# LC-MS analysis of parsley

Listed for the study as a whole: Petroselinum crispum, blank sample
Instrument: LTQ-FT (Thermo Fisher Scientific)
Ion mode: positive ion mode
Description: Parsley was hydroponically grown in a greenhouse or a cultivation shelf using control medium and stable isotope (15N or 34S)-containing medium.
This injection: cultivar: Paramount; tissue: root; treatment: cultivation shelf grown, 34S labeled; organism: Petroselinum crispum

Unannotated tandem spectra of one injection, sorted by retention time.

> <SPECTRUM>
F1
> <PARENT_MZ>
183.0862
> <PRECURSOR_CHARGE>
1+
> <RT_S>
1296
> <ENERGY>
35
'68.9418' '4'
'98.8761' '4'
'110.9606' '4'
'129.0128' '11'
'141.9051' '9'
'146.9084' '61'
'165.0101' '100'
$$$$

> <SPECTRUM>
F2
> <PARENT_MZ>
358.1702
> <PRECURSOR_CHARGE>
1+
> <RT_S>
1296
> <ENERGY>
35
'106.0233' '4'
'149.9828' '3'
'151.0492' '5'
'209.9163' '21'
'213.1983' '4'
'238.2150' '5'
'241.2190' '10'
'259.8589' '25'
'277.8532' '8'
'294.1208' '71'
'295.1315' '99'
'296.0212' '100'
'299.0872' '4'
'309.0647' '4'
'313.0932' '25'
$$$$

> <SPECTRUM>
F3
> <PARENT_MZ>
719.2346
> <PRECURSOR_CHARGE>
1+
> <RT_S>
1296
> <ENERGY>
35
'541.1561' '74'
'548.5679' '99'
'556.0919' '74'
'586.3717' '74'
'589.1455' '100'
'601.9050' '49'
$$$$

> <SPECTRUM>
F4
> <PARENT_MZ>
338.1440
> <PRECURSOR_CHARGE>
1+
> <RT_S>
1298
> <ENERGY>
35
'129.9607' '100'
'208.9464' '5'
'291.9580' '59'
'320.2057' '4'
$$$$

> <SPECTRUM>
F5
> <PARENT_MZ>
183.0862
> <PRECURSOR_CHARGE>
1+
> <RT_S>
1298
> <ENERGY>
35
'68.8999' '3'
'98.9574' '4'
'110.9496' '3'
'128.8991' '11'
'141.9148' '9'
'146.9334' '62'
'164.9296' '100'
$$$$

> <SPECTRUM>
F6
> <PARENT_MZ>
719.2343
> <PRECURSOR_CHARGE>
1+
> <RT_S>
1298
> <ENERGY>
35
'558.7304' '100'
'701.2725' '100'
$$$$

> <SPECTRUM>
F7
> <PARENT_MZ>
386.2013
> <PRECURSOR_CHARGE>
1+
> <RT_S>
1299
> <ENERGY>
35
'174.9091' '4'
'202.0964' '44'
'239.1763' '5'
'245.1648' '6'
'285.8357' '5'
'295.2391' '14'
'296.1599' '11'
'299.9736' '6'
'311.0584' '5'
'314.7727' '6'
'316.0787' '4'
'339.1112' '8'
'340.3436' '15'
'341.3573' '5'
'345.9366' '100'
'363.6525' '7'
'367.3168' '5'
'369.0742' '47'
$$$$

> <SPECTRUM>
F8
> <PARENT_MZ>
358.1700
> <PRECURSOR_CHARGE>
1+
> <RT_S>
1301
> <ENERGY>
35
'198.0842' '7'
'228.8014' '4'
'259.8768' '5'
'270.0018' '5'
'271.1933' '11'
'272.0925' '5'
'288.7856' '9'
'294.2794' '48'
'295.1366' '23'
'296.0802' '22'
'296.8819' '8'
'302.1135' '8'
'306.3374' '10'
'324.0933' '5'
'324.7776' '100'
'337.0976' '12'
'341.6897' '31'
'342.8868' '85'
$$$$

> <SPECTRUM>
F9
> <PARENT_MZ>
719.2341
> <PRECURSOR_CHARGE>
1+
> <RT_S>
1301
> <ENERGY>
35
'474.2556' '50'
'561.5833' '100'
'589.7126' '78'
$$$$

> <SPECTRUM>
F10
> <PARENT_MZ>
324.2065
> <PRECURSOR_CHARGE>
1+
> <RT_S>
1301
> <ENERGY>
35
'212.1128' '3'
'268.1753' '100'
$$$$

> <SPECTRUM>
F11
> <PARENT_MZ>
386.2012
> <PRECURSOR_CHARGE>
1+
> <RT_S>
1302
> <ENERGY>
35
'184.2098' '5'
'202.1381' '16'
'220.9413' '4'
'295.1099' '6'
'311.0860' '6'
'340.9587' '15'
'342.0085' '7'
'346.0603' '100'
'367.0115' '5'
'368.9964' '23'
$$$$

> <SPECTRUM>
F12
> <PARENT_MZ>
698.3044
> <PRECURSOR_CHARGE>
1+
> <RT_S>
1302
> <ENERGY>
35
'566.1989' '100'
'679.0386' '45'
$$$$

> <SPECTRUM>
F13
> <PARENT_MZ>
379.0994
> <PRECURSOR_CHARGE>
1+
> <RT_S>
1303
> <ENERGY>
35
'131.1687' '15'
'200.9456' '27'
'247.0764' '55'
'274.7946' '100'
'301.2965' '10'
'313.7172' '19'
'314.7095' '43'
'333.2886' '49'
'337.9044' '37'
'356.7533' '34'
'361.0518' '70'
'361.8693' '32'
$$$$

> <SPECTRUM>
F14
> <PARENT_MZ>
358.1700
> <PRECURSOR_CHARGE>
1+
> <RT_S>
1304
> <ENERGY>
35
'204.9803' '6'
'211.9068' '7'
'250.1786' '4'
'256.0686' '6'
'271.1224' '29'
'277.1512' '5'
'288.3541' '5'
'294.1550' '59'
'295.1563' '6'
'297.0847' '20'
'299.9564' '8'
'306.6837' '10'
'315.3613' '7'
'325.0054' '69'
'337.2015' '14'
'337.8669' '7'
'342.2206' '41'
'342.9027' '100'
$$$$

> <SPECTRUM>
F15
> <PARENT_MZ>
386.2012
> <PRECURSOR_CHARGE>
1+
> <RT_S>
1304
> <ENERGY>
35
'201.9405' '11'
'295.2003' '7'
'296.1279' '8'
'296.9593' '4'
'306.8643' '5'
'313.1930' '5'
'314.3256' '4'
'341.1653' '5'
'344.1314' '6'
'345.9340' '100'
'367.1903' '9'
'369.1222' '29'
'369.8980' '4'
$$$$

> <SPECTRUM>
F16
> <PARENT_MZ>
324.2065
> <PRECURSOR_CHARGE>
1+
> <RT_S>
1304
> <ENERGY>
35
'212.0713' '3'
'268.1542' '100'
$$$$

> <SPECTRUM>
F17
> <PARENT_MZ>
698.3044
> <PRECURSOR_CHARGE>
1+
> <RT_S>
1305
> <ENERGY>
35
'433.0729' '52'
'609.6555' '57'
'652.9149' '68'
'669.1612' '100'
$$$$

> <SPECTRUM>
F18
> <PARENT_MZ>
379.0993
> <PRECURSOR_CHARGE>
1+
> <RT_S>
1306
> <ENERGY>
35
'159.1599' '13'
'159.9748' '21'
'194.9774' '44'
'247.0420' '100'
'288.2880' '18'
'296.8761' '20'
'305.2939' '21'
'314.3657' '25'
'315.9560' '52'
'321.9067' '16'
'337.7903' '21'
'342.7961' '20'
'355.8049' '15'
'361.2585' '100'
'371.1357' '18'
$$$$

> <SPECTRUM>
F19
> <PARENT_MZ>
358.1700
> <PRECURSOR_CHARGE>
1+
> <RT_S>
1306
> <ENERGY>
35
'131.9508' '6'
'198.1004' '10'
'250.2248' '4'
'260.7749' '4'
'271.0536' '16'
'276.8816' '6'
'289.0482' '14'
'294.2899' '40'
'295.1552' '10'
'296.0695' '6'
'297.1777' '14'
'305.7354' '5'
'314.2123' '6'
'316.1632' '6'
'324.7712' '90'
'328.2136' '8'
'341.8358' '13'
'342.7959' '100'
$$$$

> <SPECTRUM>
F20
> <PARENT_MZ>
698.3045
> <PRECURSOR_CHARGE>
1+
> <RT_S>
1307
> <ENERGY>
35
'653.6617' '100'
$$$$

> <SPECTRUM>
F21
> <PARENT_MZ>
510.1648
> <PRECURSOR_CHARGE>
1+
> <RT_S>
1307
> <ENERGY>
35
'276.1902' '7'
'363.1462' '4'
'364.2219' '8'
'381.2454' '100'
'492.3194' '8'
$$$$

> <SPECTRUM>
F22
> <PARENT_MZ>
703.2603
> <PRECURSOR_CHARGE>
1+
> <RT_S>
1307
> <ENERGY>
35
'363.3216' '100'
'448.3160' '29'
'532.6708' '77'
'571.2997' '34'
'574.6618' '34'
'575.8586' '43'
'660.4709' '34'
$$$$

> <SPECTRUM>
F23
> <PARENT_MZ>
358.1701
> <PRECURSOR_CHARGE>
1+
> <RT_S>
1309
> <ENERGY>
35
'114.9134' '6'
'150.0692' '4'
'178.8262' '3'
'208.9149' '13'
'240.9314' '3'
'258.7550' '39'
'277.0517' '4'
'294.3562' '20'
'294.9647' '100'
'340.1209' '14'
'340.7605' '59'
$$$$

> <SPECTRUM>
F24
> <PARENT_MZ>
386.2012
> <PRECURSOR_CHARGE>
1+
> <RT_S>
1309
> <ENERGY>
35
'115.1264' '12'
'161.1512' '7'
'178.1457' '23'
'254.1376' '12'
'258.9173' '100'
'272.9356' '16'
'282.1393' '7'
'295.1479' '78'
'339.1758' '9'
'340.9479' '9'
'368.3544' '22'
$$$$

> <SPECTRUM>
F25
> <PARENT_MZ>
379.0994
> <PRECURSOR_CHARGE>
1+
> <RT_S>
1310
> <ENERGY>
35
'195.0436' '42'
'221.1796' '23'
'245.2875' '10'
'246.9775' '100'
'257.0453' '12'
'265.2664' '29'
'288.8790' '20'
'301.2034' '11'
'305.1995' '27'
'307.0607' '11'
'335.2791' '15'
'361.1167' '72'
'369.3022' '20'
$$$$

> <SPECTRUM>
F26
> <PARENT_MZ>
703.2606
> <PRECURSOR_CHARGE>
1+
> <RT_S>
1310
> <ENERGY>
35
'363.1284' '100'
'378.4229' '26'
'520.6597' '30'
'532.9760' '81'
'657.2433' '26'
$$$$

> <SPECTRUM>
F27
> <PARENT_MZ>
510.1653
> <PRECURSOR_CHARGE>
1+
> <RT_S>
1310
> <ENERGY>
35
'276.1777' '9'
'346.2095' '2'
'363.0994' '6'
'364.1641' '6'
'381.1583' '100'
'492.3105' '6'
'493.3450' '3'
$$$$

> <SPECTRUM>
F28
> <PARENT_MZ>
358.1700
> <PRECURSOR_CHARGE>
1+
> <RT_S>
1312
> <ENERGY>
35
'114.9579' '5'
'178.9182' '2'
'208.9534' '8'
'258.9652' '18'
'294.8318' '100'
'339.3732' '3'
'340.7381' '58'
$$$$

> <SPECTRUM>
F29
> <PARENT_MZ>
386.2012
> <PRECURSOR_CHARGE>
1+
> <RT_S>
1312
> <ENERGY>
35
'144.9958' '15'
'211.1172' '13'
'222.9971' '39'
'241.0642' '20'
'253.9678' '13'
'258.9618' '66'
'277.0964' '19'
'281.6975' '16'
'295.1224' '100'
'324.3949' '10'
'325.0710' '13'
'329.1283' '14'
'340.7880' '40'
'343.8722' '11'
'358.9008' '21'
'366.1959' '50'
'367.4045' '14'
'368.1414' '61'
$$$$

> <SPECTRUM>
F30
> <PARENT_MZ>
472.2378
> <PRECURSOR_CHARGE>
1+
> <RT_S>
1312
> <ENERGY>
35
'144.8992' '32'
'258.8084' '34'
'264.0930' '43'
'301.8276' '26'
'306.9187' '24'
'336.0540' '26'
'360.2849' '53'
'367.9378' '85'
'405.8878' '28'
'426.1996' '62'
'427.9753' '77'
'454.1244' '100'
$$$$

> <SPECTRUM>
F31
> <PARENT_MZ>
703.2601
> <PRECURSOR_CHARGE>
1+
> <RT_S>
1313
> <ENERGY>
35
'323.1006' '8'
'326.0494' '12'
'363.2264' '100'
'459.3249' '18'
'528.3926' '12'
'531.7266' '10'
'532.6528' '11'
'605.0131' '9'
$$$$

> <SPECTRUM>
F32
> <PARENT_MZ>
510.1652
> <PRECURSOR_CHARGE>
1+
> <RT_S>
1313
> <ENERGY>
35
'235.0565' '2'
'276.1582' '7'
'363.1805' '6'
'364.1271' '9'
'381.1750' '100'
'492.3224' '5'
$$$$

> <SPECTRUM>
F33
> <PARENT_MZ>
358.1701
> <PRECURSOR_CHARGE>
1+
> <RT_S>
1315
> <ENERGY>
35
'114.9310' '5'
'150.0844' '4'
'208.8325' '9'
'225.9380' '4'
'258.1728' '6'
'258.8980' '27'
'294.2870' '11'
'294.9267' '100'
'340.2912' '20'
'340.9215' '50'
$$$$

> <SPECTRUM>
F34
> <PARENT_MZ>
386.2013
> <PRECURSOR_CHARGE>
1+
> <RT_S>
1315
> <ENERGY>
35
'114.8460' '8'
'133.0746' '7'
'190.9693' '8'
'207.0885' '9'
'233.2200' '6'
'281.7815' '10'
'294.9390' '100'
'299.2610' '13'
'322.0567' '10'
'340.8142' '29'
'342.3266' '7'
$$$$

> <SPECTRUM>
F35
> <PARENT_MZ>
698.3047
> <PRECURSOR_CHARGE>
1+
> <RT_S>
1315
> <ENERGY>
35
'527.7282' '43'
'566.1253' '62'
'597.6227' '100'
$$$$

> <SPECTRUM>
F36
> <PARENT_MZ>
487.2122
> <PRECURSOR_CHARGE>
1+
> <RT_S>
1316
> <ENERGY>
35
'315.3280' '44'
'317.3582' '60'
'403.3853' '36'
'441.1972' '100'
'458.8110' '48'
'466.9037' '52'
$$$$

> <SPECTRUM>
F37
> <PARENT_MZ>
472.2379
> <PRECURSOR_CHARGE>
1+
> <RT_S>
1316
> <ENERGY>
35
'256.1187' '26'
'263.9652' '54'
'321.2514' '52'
'368.0502' '100'
'378.7864' '40'
'435.9500' '29'
'455.0815' '30'
$$$$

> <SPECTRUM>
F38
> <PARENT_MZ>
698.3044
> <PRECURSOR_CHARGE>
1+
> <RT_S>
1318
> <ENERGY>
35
'527.0002' '72'
'528.1296' '100'
'561.0672' '48'
'681.5966' '62'
$$$$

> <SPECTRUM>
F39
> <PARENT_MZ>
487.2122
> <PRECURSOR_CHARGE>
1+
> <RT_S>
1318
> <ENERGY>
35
'147.0269' '38'
'306.9606' '43'
'396.9753' '100'
'450.9450' '43'
'459.4813' '62'
'468.4821' '39'
'469.3443' '52'
$$$$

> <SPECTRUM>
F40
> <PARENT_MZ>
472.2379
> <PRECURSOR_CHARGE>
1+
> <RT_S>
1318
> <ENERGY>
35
'264.2934' '97'
'290.1378' '17'
'368.0457' '100'
'390.2196' '47'
'395.2321' '29'
'443.4236' '45'
'453.9530' '32'
$$$$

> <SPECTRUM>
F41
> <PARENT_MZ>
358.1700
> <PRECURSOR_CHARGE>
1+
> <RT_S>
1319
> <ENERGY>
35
'115.0097' '7'
'149.8575' '7'
'174.0160' '6'
'208.8961' '9'
'211.2246' '4'
'258.7609' '16'
'259.8533' '18'
'272.0817' '6'
'276.9530' '6'
'277.9767' '14'
'291.3434' '6'
'295.2697' '100'
'295.9863' '42'
'297.2119' '5'
'331.1071' '5'
'334.7339' '6'
'342.1379' '29'
'349.7908' '8'
$$$$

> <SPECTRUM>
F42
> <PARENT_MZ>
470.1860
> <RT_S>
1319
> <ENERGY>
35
'227.1199' '17'
'294.8951' '17'
'302.8747' '13'
'366.2583' '20'
'423.9973' '100'
'451.7463' '24'
$$$$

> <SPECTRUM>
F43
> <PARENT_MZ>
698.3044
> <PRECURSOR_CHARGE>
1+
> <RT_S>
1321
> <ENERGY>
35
'565.6544' '100'
'607.6160' '86'
'681.0976' '66'
$$$$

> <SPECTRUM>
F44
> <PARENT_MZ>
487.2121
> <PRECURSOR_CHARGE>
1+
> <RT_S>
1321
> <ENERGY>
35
'305.0825' '93'
'365.0752' '100'
$$$$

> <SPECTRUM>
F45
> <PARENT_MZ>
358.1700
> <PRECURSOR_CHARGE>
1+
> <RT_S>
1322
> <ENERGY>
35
'164.0786' '4'
'200.8759' '3'
'208.9627' '4'
'209.8414' '4'
'254.8226' '4'
'259.1081' '3'
'259.9129' '16'
'294.0153' '6'
'294.8498' '63'
'295.9398' '100'
'313.1899' '10'
'315.6586' '3'
'317.7868' '3'
'329.1292' '6'
'340.3533' '27'
'340.9860' '25'
'341.6552' '47'
$$$$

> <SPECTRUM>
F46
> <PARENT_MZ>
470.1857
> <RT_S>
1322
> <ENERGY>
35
'272.1273' '52'
'323.3052' '45'
'379.6520' '83'
'387.7516' '45'
'424.1667' '100'
'452.3025' '96'
$$$$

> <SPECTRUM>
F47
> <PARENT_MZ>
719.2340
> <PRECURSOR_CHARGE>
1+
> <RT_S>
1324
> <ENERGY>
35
'527.0885' '100'
$$$$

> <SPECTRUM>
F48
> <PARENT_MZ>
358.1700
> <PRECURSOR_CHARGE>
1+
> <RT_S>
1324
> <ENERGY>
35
'133.1392' '7'
'162.7983' '6'
'209.8153' '5'
'212.1806' '6'
'213.0040' '4'
'226.1904' '6'
'227.1129' '7'
'239.2903' '8'
'259.7937' '34'
'277.1689' '4'
'295.2764' '58'
'296.0946' '100'
'312.9554' '27'
'315.2166' '5'
'318.2048' '6'
'341.0435' '81'
'341.8662' '56'
'343.4093' '7'
$$$$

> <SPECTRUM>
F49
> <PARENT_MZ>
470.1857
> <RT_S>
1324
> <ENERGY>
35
'305.2425' '86'
'409.2643' '56'
'424.0471' '100'
'452.3103' '43'
$$$$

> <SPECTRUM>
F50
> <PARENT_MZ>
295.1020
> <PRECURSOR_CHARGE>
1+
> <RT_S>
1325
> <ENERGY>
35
'84.9882' '10'
'96.9832' '35'
'114.9216' '86'
'126.9100' '13'
'132.9713' '41'
'144.9275' '53'
'162.9882' '7'
'169.0327' '5'
'175.1059' '9'
'205.0015' '11'
'206.1872' '4'
'241.0911' '53'
'249.1086' '70'
'250.1526' '13'
'254.9808' '8'
'259.0284' '100'
'277.0410' '100'
'285.7825' '4'
$$$$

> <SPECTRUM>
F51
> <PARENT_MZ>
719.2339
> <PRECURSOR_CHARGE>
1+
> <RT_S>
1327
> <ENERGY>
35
'379.1167' '100'
$$$$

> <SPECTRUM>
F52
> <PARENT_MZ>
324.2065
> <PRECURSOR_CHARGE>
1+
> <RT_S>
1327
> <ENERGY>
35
'212.1133' '4'
'268.1033' '100'
$$$$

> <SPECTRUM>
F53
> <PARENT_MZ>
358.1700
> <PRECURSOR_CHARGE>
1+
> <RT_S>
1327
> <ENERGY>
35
'115.0241' '3'
'144.9849' '6'
'162.8278' '7'
'177.9313' '2'
'250.1491' '3'
'256.1161' '5'
'258.7842' '4'
'270.9667' '14'
'271.8686' '28'
'276.8188' '4'
'294.1628' '90'
'295.7585' '3'
'296.8894' '28'
'313.9268' '4'
'315.9888' '24'
'324.8505' '98'
'341.9836' '26'
'343.0120' '100'
$$$$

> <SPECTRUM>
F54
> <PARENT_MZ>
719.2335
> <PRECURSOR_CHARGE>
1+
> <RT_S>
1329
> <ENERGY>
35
'437.5145' '100'
'586.8638' '92'
$$$$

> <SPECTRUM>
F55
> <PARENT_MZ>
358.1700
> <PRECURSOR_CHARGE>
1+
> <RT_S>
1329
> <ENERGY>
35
'197.9429' '6'
'228.1433' '4'
'256.1891' '5'
'271.1974' '21'
'271.9957' '9'
'288.9086' '9'
'294.1296' '86'
'294.7680' '13'
'296.1533' '17'
'296.9952' '16'
'301.2747' '4'
'306.9352' '13'
'316.1972' '17'
'325.1536' '40'
'337.1373' '24'
'341.9042' '13'
'342.8811' '100'
'351.1185' '8'
$$$$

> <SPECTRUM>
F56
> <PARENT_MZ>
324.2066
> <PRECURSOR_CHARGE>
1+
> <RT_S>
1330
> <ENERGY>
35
'212.1131' '3'
'268.1362' '100'
$$$$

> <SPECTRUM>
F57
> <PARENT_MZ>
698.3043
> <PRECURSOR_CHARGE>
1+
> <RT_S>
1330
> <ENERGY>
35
'610.9307' '100'
$$$$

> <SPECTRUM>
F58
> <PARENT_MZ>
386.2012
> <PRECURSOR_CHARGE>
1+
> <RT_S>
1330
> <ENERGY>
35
'239.9858' '5'
'254.9820' '6'
'296.0903' '15'
'305.6967' '6'
'341.2196' '7'
'343.0309' '3'
'345.9458' '100'
'367.0826' '7'
'369.2647' '16'
$$$$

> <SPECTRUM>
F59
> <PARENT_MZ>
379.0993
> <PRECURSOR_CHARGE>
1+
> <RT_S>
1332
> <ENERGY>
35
'174.9120' '10'
'189.1675' '16'
'246.8918' '100'
'271.1269' '11'
'281.7260' '17'
'288.9108' '10'
'305.2370' '64'
'331.0901' '24'
'333.8895' '14'
'361.1322' '49'
$$$$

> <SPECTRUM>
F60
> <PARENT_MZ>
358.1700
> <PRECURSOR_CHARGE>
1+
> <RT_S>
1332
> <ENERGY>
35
'157.8401' '3'
'179.7937' '4'
'190.1282' '5'
'208.0431' '3'
'228.2557' '6'
'235.0314' '3'
'256.2835' '6'
'271.0058' '19'
'277.1213' '6'
'294.1839' '66'
'296.9276' '12'
'307.3009' '6'
'314.0476' '10'
'316.1545' '5'
'324.8502' '100'
'337.2645' '14'
'342.0968' '59'
'342.9476' '81'
$$$$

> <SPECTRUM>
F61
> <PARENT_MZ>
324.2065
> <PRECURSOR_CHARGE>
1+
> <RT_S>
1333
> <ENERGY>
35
'212.0865' '3'
'268.1962' '100'
$$$$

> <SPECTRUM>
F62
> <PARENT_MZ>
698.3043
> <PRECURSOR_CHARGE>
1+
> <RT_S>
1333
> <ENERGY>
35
'480.7256' '70'
'537.3160' '100'
$$$$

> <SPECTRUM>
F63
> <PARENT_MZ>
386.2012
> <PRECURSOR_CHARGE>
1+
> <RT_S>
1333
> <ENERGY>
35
'202.0944' '6'
'255.1734' '4'
'295.8951' '7'
'308.9480' '5'
'327.2996' '6'
'341.0918' '5'
'341.7355' '5'
'345.9692' '100'
'366.9970' '21'
'369.1447' '22'
$$$$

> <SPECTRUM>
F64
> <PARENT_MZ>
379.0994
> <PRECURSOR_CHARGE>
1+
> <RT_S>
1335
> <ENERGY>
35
'176.9576' '17'
'183.9784' '11'
'247.0038' '53'
'332.8777' '28'
'333.7142' '19'
'341.3101' '23'
'343.2013' '45'
'361.2460' '100'
'370.3079' '61'
$$$$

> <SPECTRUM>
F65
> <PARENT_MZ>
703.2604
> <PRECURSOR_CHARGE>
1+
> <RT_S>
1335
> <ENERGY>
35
'362.3262' '38'
'363.1822' '100'
'528.1484' '30'
'531.8639' '41'
'613.0043' '35'
'621.7894' '49'
$$$$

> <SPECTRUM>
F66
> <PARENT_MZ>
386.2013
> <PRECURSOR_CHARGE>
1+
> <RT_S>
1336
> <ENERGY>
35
'209.9343' '8'
'295.1144' '5'
'296.0906' '15'
'325.9681' '5'
'345.9565' '100'
'349.1746' '7'
'367.1017' '14'
'368.9681' '46'
$$$$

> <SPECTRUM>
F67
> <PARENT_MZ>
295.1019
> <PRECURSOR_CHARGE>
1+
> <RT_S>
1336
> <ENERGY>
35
'96.9120' '41'
'114.9500' '80'
'132.8984' '38'
'144.9868' '37'
'169.0826' '6'
'174.9723' '8'
'205.1315' '9'
'207.1118' '2'
'217.0479' '3'
'223.1929' '5'
'229.0855' '6'
'240.9960' '39'
'249.0368' '44'
'250.1579' '20'
'255.0199' '7'
'258.9925' '100'
'267.3337' '3'
'277.0222' '96'
$$$$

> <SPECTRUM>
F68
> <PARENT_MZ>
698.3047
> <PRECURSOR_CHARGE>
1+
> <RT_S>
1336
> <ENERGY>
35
'360.1983' '19'
'530.0754' '100'
'608.6066' '13'
'679.9438' '8'
$$$$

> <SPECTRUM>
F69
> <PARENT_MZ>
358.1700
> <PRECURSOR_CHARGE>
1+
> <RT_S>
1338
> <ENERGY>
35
'114.9504' '7'
'150.0137' '4'
'178.9714' '3'
'208.8951' '14'
'226.0394' '2'
'258.0780' '8'
'258.8583' '32'
'295.0191' '100'
'339.8352' '9'
'340.7660' '74'
$$$$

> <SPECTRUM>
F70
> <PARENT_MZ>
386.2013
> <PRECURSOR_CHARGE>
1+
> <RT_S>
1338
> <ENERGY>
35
'209.1733' '5'
'258.9599' '52'
'273.1052' '10'
'294.9943' '100'
'340.2034' '7'
'362.6555' '5'
'365.2914' '4'
'367.1579' '4'
'367.9427' '21'
$$$$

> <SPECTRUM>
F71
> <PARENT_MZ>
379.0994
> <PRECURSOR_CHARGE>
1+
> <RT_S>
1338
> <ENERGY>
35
'246.9955' '100'
'263.8724' '8'
'279.3177' '11'
'295.1440' '14'
'300.8726' '19'
'302.0159' '16'
'309.3005' '9'
'335.2701' '13'
'337.3303' '15'
'349.3379' '17'
'361.1038' '45'
'370.2896' '11'
'370.9865' '20'
$$$$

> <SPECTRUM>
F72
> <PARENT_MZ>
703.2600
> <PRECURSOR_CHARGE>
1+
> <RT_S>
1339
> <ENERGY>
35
'363.2728' '100'
'447.1219' '29'
'532.5113' '42'
'540.9911' '32'
$$$$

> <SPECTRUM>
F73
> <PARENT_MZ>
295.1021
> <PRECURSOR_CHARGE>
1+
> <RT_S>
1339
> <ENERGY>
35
'84.9394' '2'
'96.9347' '39'
'114.9209' '69'
'127.0313' '8'
'132.9877' '32'
'139.1082' '2'
'144.8909' '45'
'163.1566' '3'
'169.0934' '11'
'174.9640' '19'
'205.0702' '14'
'214.0215' '4'
'217.1358' '5'
'241.0966' '31'
'249.1719' '62'
'250.2017' '13'
'258.9799' '100'
'277.0844' '98'
$$$$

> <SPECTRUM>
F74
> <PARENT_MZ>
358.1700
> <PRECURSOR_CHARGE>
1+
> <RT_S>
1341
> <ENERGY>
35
'114.9402' '7'
'150.0039' '5'
'162.8591' '3'
'178.9090' '4'
'208.9372' '14'
'226.0303' '2'
'241.1178' '2'
'258.1286' '5'
'258.8808' '30'
'276.9717' '2'
'295.0805' '100'
'339.9473' '15'
'340.7902' '60'
$$$$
